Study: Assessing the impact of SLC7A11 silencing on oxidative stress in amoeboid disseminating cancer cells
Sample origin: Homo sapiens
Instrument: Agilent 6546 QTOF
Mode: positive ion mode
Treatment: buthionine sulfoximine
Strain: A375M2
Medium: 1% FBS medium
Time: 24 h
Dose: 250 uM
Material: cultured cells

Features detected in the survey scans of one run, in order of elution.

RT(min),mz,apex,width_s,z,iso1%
10.12,140.949,9.0e3,134,-,-
10.12,504.241,6.9e3,6,-,-
10.12,413.205,6.7e3,12,2,60
10.12,803.421,5.9e3,11,1,59
10.12,379.208,4.8e3,8,2,55
10.14,625.280,1.4e4,5,1,24
10.14,372.219,8.5e3,6,2,67
10.14,587.325,7.5e3,5,-,-
10.14,148.970,4.8e3,24,-,-
10.14,507.238,4.8e3,5,-,-
10.14,629.332,4.8e3,9,-,-
10.16,316.148,1.1e4,5,-,-
10.16,288.179,7.8e3,4,-,-
10.16,118.947,6.3e3,81,-,-
10.17,655.395,4.6e3,13,-,-
10.19,370.159,7.3e3,5,-,-
10.19,744.430,6.9e3,11,-,-
10.19,116.088,6.6e3,124,-,-
10.21,435.218,1.1e4,10,2,74
10.21,697.358,1.0e4,5,-,-
10.21,126.936,9.0e3,76,-,-
10.21,847.448,8.6e3,10,1,47
10.21,146.972,8.3e3,27,-,-
10.21,744.432,6.1e3,18,-,-
10.21,360.175,5.0e3,4,-,-
10.21,288.909,4.3e3,29,-,-
10.21,253.140,4.3e3,4,-,-
10.22,585.285,2.0e4,5,1,23
10.22,539.265,1.6e4,5,1,31
10.22,565.280,1.5e4,6,1,38
10.22,547.330,1.1e4,5,1,39
10.22,333.146,1.0e4,5,-,-
10.22,330.189,6.7e3,4,-,-
10.22,637.299,5.9e3,4,-,-
10.22,491.125,4.3e3,4,-,-
10.24,296.150,1.0e4,5,-,-
10.24,377.176,6.0e3,5,-,-
10.24,474.304,4.5e3,4,-,-
10.27,275.116,1.1e4,6,-,-
10.27,200.928,9.3e3,110,-,-
10.27,489.014,8.4e3,5,-,-
10.27,453.342,6.6e3,7,-,-
10.27,236.909,6.2e3,12,-,-
10.27,491.300,5.1e3,5,-,-
10.27,198.962,4.9e3,30,-,-
10.29,457.231,1.9e4,9,2,39
10.29,133.031,1.2e4,5,-,-
10.29,669.306,1.1e4,5,1,40
10.29,319.068,1.0e4,6,-,-
10.29,631.348,5.0e3,4,-,-
10.29,521.255,4.8e3,5,-,-
10.29,510.995,4.8e3,4,-,-
10.29,290.138,4.4e3,5,-,-
10.29,313.052,4.4e3,4,-,-
10.29,227.101,4.2e3,16,-,-
10.31,891.473,1.2e4,10,1,52
10.31,290.195,9.7e3,5,-,-
10.31,414.129,5.8e3,5,-,-
10.31,764.787,4.8e3,45,-,-
10.32,372.218,1.6e4,6,2,55
10.32,218.911,4.6e3,10,-,-
10.34,471.058,2.2e4,5,-,-
10.34,229.154,2.1e4,5,-,-
10.34,743.429,1.6e4,21,-,-
10.34,169.096,1.5e4,5,-,-
10.34,190.179,1.1e4,4,-,-
10.34,406.278,7.6e3,4,-,-
10.34,113.070,7.6e3,5,-,-
10.34,142.158,6.8e3,4,-,-
10.34,669.001,6.3e3,5,-,-
10.34,334.115,6.3e3,4,-,-
10.34,741.385,6.2e3,5,1,40
10.34,457.071,6.1e3,4,-,-
10.34,183.112,6.1e3,5,-,-
10.34,204.039,5.7e3,9,-,-
10.34,979.521,5.3e3,7,-,-
10.34,251.102,4.8e3,4,-,-
10.34,690.984,4.2e3,4,-,-
10.36,101.070,2.3e4,6,-,-
10.36,115.086,1.8e4,5,-,-
10.36,347.166,1.6e4,5,-,-
10.36,333.146,1.4e4,8,-,-
10.36,112.111,1.1e4,5,-,-
10.36,493.040,1.0e4,5,-,-
10.36,295.095,9.7e3,5,-,-
10.36,144.065,9.3e3,5,-,-
10.36,396.894,8.6e3,50,-,-
10.36,330.226,8.1e3,4,-,-
10.36,183.148,8.0e3,5,-,-
10.36,125.070,6.9e3,5,-,-
10.36,499.056,6.1e3,4,-,-
10.36,169.133,6.1e3,4,-,-
10.36,647.021,5.8e3,4,-,-
10.36,355.128,5.7e3,6,-,-
10.36,325.122,5.1e3,4,-,-
10.36,515.021,4.6e3,5,-,-
10.37,629.312,1.8e4,5,-,-
10.37,609.306,1.7e4,7,-,-
10.37,935.499,1.5e4,7,1,33
10.37,583.291,1.3e4,6,1,29
